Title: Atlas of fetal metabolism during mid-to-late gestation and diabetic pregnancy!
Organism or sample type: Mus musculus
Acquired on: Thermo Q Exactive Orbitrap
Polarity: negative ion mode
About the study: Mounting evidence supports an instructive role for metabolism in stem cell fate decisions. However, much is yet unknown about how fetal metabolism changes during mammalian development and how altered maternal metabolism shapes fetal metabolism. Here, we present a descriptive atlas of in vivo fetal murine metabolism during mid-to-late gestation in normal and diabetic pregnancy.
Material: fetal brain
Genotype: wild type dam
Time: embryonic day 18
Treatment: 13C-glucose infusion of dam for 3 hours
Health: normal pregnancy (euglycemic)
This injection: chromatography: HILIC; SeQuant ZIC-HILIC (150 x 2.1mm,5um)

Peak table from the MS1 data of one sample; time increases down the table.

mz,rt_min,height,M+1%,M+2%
738.7510,18.34,1.7e5,16,-
632.7873,18.34,1.7e5,17,-
654.7823,18.34,1.7e5,-,-
277.9227,18.34,1.2e5,-,-
182.9865,18.34,1.1e5,-,-
122.9502,18.34,1.1e5,-,-
844.7155,18.34,1.0e5,-,-
526.8237,18.34,8.7e4,-,-
378.8832,18.34,8.0e4,-,-
754.0763,18.34,7.7e4,-,-
368.3811,18.34,7.6e4,66,-
246.9405,18.34,7.5e4,-,-
767.4094,18.34,6.2e4,-,-
838.0509,18.34,6.1e4,-,-
122.9702,18.34,5.9e4,-,-
160.9627,18.34,5.6e4,-,-
343.8940,18.34,5.4e4,-,-
188.9103,18.34,5.1e4,-,-
873.3728,18.34,5.0e4,-,-
188.9280,18.34,4.8e4,-,-
560.3117,18.34,4.5e4,-,-
122.9695,18.34,4.4e4,-,-
188.9461,18.34,4.3e4,-,-
813.7265,18.34,4.1e4,-,-
165.9713,18.34,4.0e4,-,-
143.0305,18.34,3.9e4,-,-
580.3075,18.34,3.5e4,105,-
895.3613,18.34,3.3e4,-,-
164.9760,18.34,3.3e4,-,-
166.9320,18.34,3.3e4,-,-
253.9253,18.34,3.1e4,-,-
739.2533,18.34,3.1e4,91,-
140.9575,18.34,3.0e4,-,-
228.8934,18.34,3.0e4,-,-
970.6738,18.34,2.9e4,-,-
134.9711,18.34,2.9e4,-,-
184.9394,18.34,2.8e4,-,-
188.9444,18.34,2.5e4,-,-
99.0410,18.34,2.4e4,-,-
782.0675,18.34,2.3e4,-,-
162.9348,18.34,2.2e4,-,-
100.9944,18.40,1.7e5,-,-
99.9997,18.40,1.6e5,-,-
200.9553,18.40,1.4e5,-,-
268.9225,18.40,1.3e5,-,-
237.9303,18.40,9.5e4,-,-
182.9544,18.40,6.6e4,-,-
746.7436,18.40,6.1e4,-,-
82.9729,18.40,5.7e4,-,-
123.9996,18.40,5.3e4,-,-
147.9608,18.40,5.2e4,-,-
100.9712,18.40,5.2e4,-,-
758.7458,18.40,4.6e4,-,-
100.9695,18.40,3.9e4,-,-
590.8103,18.40,3.7e4,-,-
507.8317,18.40,3.6e4,-,-
81.9892,18.40,3.3e4,-,-
204.9687,18.40,2.9e4,-,-
270.9406,18.40,2.4e4,-,-
295.4032,18.40,2.3e4,-,-
99.0044,18.40,2.3e4,-,-
359.8891,18.40,2.2e4,-,-
676.1044,18.40,2.1e4,-,-
724.7650,18.40,2.1e4,-,-
810.7250,18.40,2.1e4,-,-
250.1430,18.40,1.4e4,-,-
134.9835,18.46,1.2e5,-,-
620.7791,18.46,9.6e4,-,-
693.7558,18.46,9.2e4,-,-
673.7605,18.46,9.0e4,-,-
100.9797,18.46,8.3e4,-,-
567.7967,18.46,7.7e4,-,-
587.7928,18.46,7.6e4,-,-
726.7421,18.46,7.4e4,27,-
187.9533,18.46,5.7e4,-,-
640.7745,18.46,5.4e4,-,-
779.7246,18.46,5.0e4,-,-
799.7225,18.46,5.0e4,-,-
662.7682,18.46,4.6e4,-,-
178.9735,18.46,4.2e4,-,-
101.0103,18.46,3.9e4,-,-
852.7086,18.46,3.8e4,-,-
100.9745,18.46,3.8e4,-,-
715.7496,18.46,3.7e4,-,-
184.9932,18.46,3.7e4,-,-
114.9993,18.46,3.5e4,-,-
84.9889,18.46,3.0e4,-,-
747.7375,18.46,3.0e4,-,-
757.7404,18.46,2.8e4,-,-
140.9703,18.46,2.6e4,-,-
183.0230,18.46,2.5e4,-,-
184.9513,18.46,2.3e4,-,-
150.9605,18.46,2.3e4,-,-
144.9925,18.46,2.3e4,-,-
190.9529,18.46,2.1e4,-,-
246.9599,18.46,1.5e4,-,-
628.7660,18.51,1.6e5,-,-
840.6936,18.51,1.6e5,-,-
522.8020,18.51,1.5e5,-,-
734.7295,18.51,1.1e5,-,-
562.7944,18.51,8.6e4,-,-
946.6577,18.51,8.1e4,-,-
461.8337,18.51,4.0e4,-,-
168.9709,18.51,2.0e4,-,-
169.1213,18.51,1.2e4,-,-
500.8208,18.57,7.8e4,-,-
246.9021,18.57,6.5e4,-,-
182.9697,18.57,5.7e4,-,-
100.9804,18.57,4.8e4,-,-
328.8859,18.57,3.9e4,-,-
312.8733,18.57,3.2e4,-,-
185.1164,18.57,1.5e4,-,-
288.8936,18.63,1.5e5,-,-
178.9320,18.63,1.0e5,-,-
472.8047,18.63,1.0e5,-,-
187.9323,18.63,7.0e4,-,-
266.9119,18.63,3.0e4,-,-
138.9333,18.63,2.7e4,-,-
100.9777,18.63,2.0e4,-,-
170.0995,18.63,1.8e4,-,-
222.9218,18.68,9.4e4,-,-
548.7424,18.68,7.9e4,-,-
388.8493,18.68,5.3e4,-,-
328.8469,18.68,4.8e4,-,-
384.8132,18.68,4.3e4,-,-
464.7600,18.74,1.8e5,-,-
262.8760,18.74,1.2e5,-,-
404.8229,18.74,1.1e5,-,-
161.9554,18.74,1.0e5,-,-
182.9353,18.74,7.2e4,-,-
564.7157,18.74,6.3e4,-,-
116.9647,18.74,5.7e4,-,-
216.9289,18.74,5.1e4,-,-
466.7584,18.74,4.4e4,-,-
72.9742,18.74,4.3e4,-,-
520.7254,18.74,4.0e4,-,-
602.6717,18.74,3.9e4,-,-
160.9391,18.74,3.7e4,-,-
306.8654,18.74,3.6e4,-,-
138.9450,18.74,3.5e4,-,-
182.9789,18.74,2.6e4,-,-
138.9443,18.74,2.1e4,-,-
398.7890,18.80,1.6e5,-,-
480.7340,18.80,1.5e5,-,-
442.7786,18.80,1.2e5,-,-
116.9523,18.80,1.0e5,-,-
344.8207,18.80,8.1e4,-,-
72.9611,18.80,7.8e4,-,-
482.7322,18.80,5.5e4,-,-
400.7869,18.80,4.8e4,-,-
504.7785,18.80,4.7e4,-,-
582.6879,18.80,3.7e4,-,-
269.8782,18.80,2.9e4,-,-
163.9347,18.80,2.3e4,-,-
604.7344,18.80,2.2e4,-,-
550.7202,18.80,2.0e4,-,-
285.8520,18.85,1.1e5,-,-
382.8412,18.85,9.6e4,-,-
172.9151,18.85,9.1e4,-,-
596.6637,18.85,8.2e4,-,-
558.7077,18.85,8.1e4,32,-
160.9242,18.85,7.6e4,-,-
580.6898,18.85,7.3e4,-,-
244.9298,18.85,7.0e4,-,-
182.9539,18.85,6.1e4,-,-
620.7077,18.85,6.0e4,-,-
158.9481,18.85,5.5e4,-,-
116.9396,18.85,5.4e4,-,-
284.8836,18.85,5.2e4,-,-
198.8720,18.85,5.2e4,-,-
598.6621,18.85,5.0e4,-,-
542.7335,18.85,4.8e4,-,-
154.8916,18.85,4.7e4,-,-
522.7500,18.85,4.5e4,-,-
236.8215,18.85,4.4e4,-,-
680.6445,18.85,4.3e4,-,-
141.9527,18.85,4.3e4,-,-
698.6173,18.85,4.0e4,-,-
618.6448,18.85,4.0e4,-,-
116.9683,18.85,4.0e4,-,-
138.9340,18.85,3.9e4,-,-
220.8509,18.85,3.6e4,-,-
360.8337,18.85,3.4e4,-,-
341.8178,18.85,3.4e4,-,-
569.6977,18.85,2.9e4,-,-
179.9275,18.85,2.8e4,-,-
856.5100,18.85,2.7e4,-,-
224.8816,18.85,2.5e4,-,-
190.8899,18.85,2.5e4,-,-
619.6752,18.85,2.4e4,-,-
720.5991,18.85,1.9e4,-,-
118.9417,18.85,1.9e4,-,-
360.7948,18.91,2.0e5,-,-
115.9736,18.91,2.0e5,-,-
141.9716,18.91,1.9e5,-,-
496.7079,18.91,1.8e5,-,-
238.8957,18.91,1.5e5,-,-
520.7521,18.91,1.3e5,-,-
430.7366,18.91,1.2e5,-,-
134.9681,18.91,9.7e4,-,-
160.9405,18.91,8.0e4,-,-
203.9063,18.91,7.9e4,-,-
416.7607,18.91,7.8e4,-,-
116.9663,18.91,7.3e4,-,-
116.9470,18.91,6.7e4,-,-
674.6372,18.91,6.3e4,-,-
236.8469,18.91,6.3e4,-,-
198.8937,18.91,5.7e4,-,-
198.9116,18.91,5.6e4,-,-
376.8074,18.91,5.5e4,-,-
100.9628,18.91,4.9e4,-,-
154.9069,18.91,4.8e4,-,-
202.8995,18.91,4.7e4,-,-
179.9086,18.91,4.2e4,-,-
642.6895,18.91,4.0e4,-,-
440.7667,18.91,3.6e4,-,-
82.9729,18.91,3.6e4,-,-
576.6797,18.91,3.5e4,-,-
578.6835,18.91,3.4e4,-,-
622.7060,18.91,3.3e4,-,-
363.8258,18.91,2.6e4,-,-
240.8614,18.91,2.6e4,-,-
714.5902,18.91,2.6e4,-,-
536.6988,18.91,2.6e4,-,-
166.0486,18.91,2.5e4,-,-
362.8577,18.91,2.4e4,-,-
742.6441,18.91,2.1e4,-,-
500.7038,18.91,2.1e4,-,-
478.7223,18.91,1.8e4,-,-
474.7264,18.97,1.9e5,-,-
376.7685,18.97,1.8e5,-,-
256.8680,18.97,1.8e5,-,-
536.7258,18.97,1.7e5,-,-
242.8931,18.97,1.6e5,-,-
240.8555,18.97,1.2e5,-,-
512.6813,18.97,1.1e5,-,-
400.8126,18.97,1.0e5,-,-
360.8594,18.97,1.0e5,-,-
156.9375,18.97,9.9e4,-,-
301.8259,18.97,9.6e4,-,-
498.7060,18.97,9.1e4,-,-
232.9032,18.97,8.9e4,-,-
98.9467,18.97,8.6e4,-,-
538.7241,18.97,8.1e4,-,-
460.7507,18.97,7.7e4,-,-
636.6816,18.97,7.7e4,-,-
392.7814,18.97,7.3e4,-,-
476.7243,18.97,7.2e4,-,-
498.7707,18.97,6.6e4,-,-
155.9167,18.97,6.4e4,-,-
154.9348,18.97,6.3e4,-,-
159.0044,18.97,5.7e4,-,-
266.0089,18.97,5.6e4,-,-
159.9633,18.97,5.5e4,-,-
432.7346,18.97,5.5e4,-,-
340.8108,18.97,5.4e4,-,-
612.6370,18.97,5.0e4,-,-
196.9240,18.97,4.6e4,-,-
97.9631,18.97,4.6e4,-,-
118.9997,18.97,4.3e4,-,-
156.9177,18.97,4.3e4,-,-
138.9578,18.97,4.1e4,-,-
220.9216,18.97,4.0e4,-,-
238.8832,18.97,3.7e4,-,-
401.7811,18.97,3.7e4,-,-
182.9084,18.97,3.6e4,-,-
598.7259,18.97,3.6e4,-,-
244.8912,18.97,3.5e4,-,-
758.6185,18.97,3.5e4,-,-
296.8216,18.97,3.5e4,-,-
158.9097,18.97,3.4e4,-,-
114.9784,18.97,3.4e4,-,-
627.6629,18.97,3.1e4,-,-
357.7918,18.97,3.1e4,-,-
219.8803,18.97,3.1e4,-,-
585.6713,18.97,2.9e4,-,-
95.9942,18.97,2.9e4,-,-
378.7668,18.97,2.8e4,-,-
138.9895,18.97,2.8e4,-,-
280.8480,18.97,2.7e4,-,-
614.6352,18.97,2.7e4,-,-
210.8798,18.97,2.6e4,-,-
796.5747,18.97,2.6e4,-,-
508.7290,18.97,2.6e4,-,-
354.8257,18.97,2.6e4,-,-
362.7931,18.97,2.6e4,-,-
712.5928,18.97,2.5e4,-,-
139.9919,18.97,2.5e4,-,-
118.9699,18.97,2.4e4,-,-
650.5924,18.97,2.3e4,-,-
818.5555,18.97,2.3e4,-,-
384.8392,18.97,2.2e4,-,-
95.9737,18.97,2.1e4,-,-
500.7690,18.97,2.0e4,-,-
320.8311,18.97,1.9e4,-,-
120.9599,18.97,1.8e4,-,-
237.1324,18.97,1.8e4,-,-
635.6502,18.97,1.8e4,-,-
747.5951,18.97,1.8e4,-,-
497.7385,18.97,1.6e4,-,-
116.9542,19.03,2.0e5,-,-
174.9221,19.03,8.7e4,-,-
194.9472,19.03,8.1e4,-,-
658.6635,19.03,7.1e4,28,62
574.6815,19.03,6.8e4,-,-
160.9265,19.03,6.7e4,-,-
116.9238,19.03,6.4e4,-,-
514.6795,19.03,6.3e4,-,-
198.8747,19.03,5.8e4,-,-
198.9130,19.03,5.3e4,-,-
202.9160,19.03,4.9e4,-,-
116.9508,19.03,4.9e4,-,-
130.9732,19.03,4.3e4,-,-
116.9752,19.03,4.1e4,-,-
154.8939,19.03,4.0e4,-,-
676.6355,19.03,3.7e4,68,-
638.6802,19.03,3.7e4,-,-
222.0189,19.03,3.4e4,-,-
718.6006,19.03,3.1e4,-,-
134.9235,19.03,3.1e4,-,-
628.6617,19.03,3.0e4,-,-
74.9722,19.03,2.9e4,-,-
138.9227,19.03,2.8e4,-,-
115.0147,19.03,2.8e4,-,-
516.7164,19.03,2.8e4,-,-
736.6371,19.03,2.3e4,-,-
150.9450,19.03,2.3e4,-,-
139.9561,19.03,2.3e4,-,-
527.7074,19.03,2.2e4,-,-
720.6630,19.03,2.2e4,-,-
756.5553,19.03,1.7e4,-,-
72.9718,19.03,1.7e4,-,-
685.6278,19.03,1.7e4,-,-
220.9263,19.03,1.6e4,-,-
150.9574,19.09,5.1e4,-,-
72.9618,19.09,4.4e4,-,-
560.7061,19.09,4.1e4,-,-
567.6931,19.09,3.6e4,-,-
176.9369,19.09,3.4e4,-,-
609.6842,19.09,2.9e4,-,-
144.9524,19.09,2.7e4,-,-
834.5296,19.09,2.3e4,-,-
620.6429,19.09,2.3e4,-,-
577.6851,19.09,2.3e4,-,-
184.9867,19.09,2.3e4,-,-
72.9513,19.09,2.2e4,-,-
517.7155,19.09,2.0e4,-,-
160.8925,19.09,2.0e4,-,-
760.6173,19.09,2.0e4,-,-
894.4663,19.09,1.7e4,-,-
116.9611,19.14,6.8e4,-,-
696.6186,19.14,4.4e4,64,-
160.9528,19.14,4.1e4,-,-
72.9704,19.14,3.6e4,-,-
566.6942,19.14,2.9e4,-,-
552.6731,19.14,2.2e4,-,-
160.9195,19.14,2.1e4,-,-
509.7290,19.14,2.1e4,-,-
736.5721,19.14,1.9e4,-,-
158.9353,19.14,1.5e4,-,-
72.9749,19.20,6.0e4,-,-
116.9490,19.20,4.5e4,-,-
634.6185,19.20,3.6e4,-,-
182.8960,19.20,2.6e4,-,-
616.6719,19.20,1.8e4,-,-
182.9706,19.26,5.5e4,-,-
734.5745,19.26,2.7e4,-,-
874.4829,19.26,1.8e4,-,-
116.9916,19.38,3.0e4,-,-
269.0527,19.38,1.2e4,-,-
184.9504,19.44,2.0e4,-,-
702.6233,19.49,1.1e4,-,-
636.6490,19.55,2.0e4,-,-
125.9579,19.55,1.7e4,-,-
478.7227,19.55,1.3e4,-,-
358.8371,19.55,1.0e4,-,-
666.6497,19.60,1.5e4,-,-
652.5907,19.60,1.5e4,-,-
306.0742,19.60,1.4e4,-,-
336.8067,19.66,2.1e4,-,-
178.9013,19.66,1.8e4,-,-
370.8023,19.66,1.7e4,-,-
514.7066,19.66,1.6e4,-,-
498.7333,19.66,1.5e4,-,-
91.0292,19.66,1.1e4,-,-
169.0849,19.66,1.1e4,-,-
340.8275,19.72,2.6e4,-,-
396.7930,19.72,2.4e4,-,-
182.9956,19.72,2.4e4,-,-
392.7713,19.72,1.4e4,-,-
94.9686,19.72,1.3e4,-,-
240.8813,19.72,1.3e4,-,-
470.7583,19.72,1.3e4,-,-
518.7313,19.72,1.2e4,-,-
126.0541,19.72,1.1e4,-,-
444.7773,19.72,9.8e3,-,-
314.8489,19.77,4.6e4,-,-
294.8496,19.77,2.8e4,-,-
376.7967,19.77,2.5e4,-,-
354.8167,19.77,1.4e4,-,-
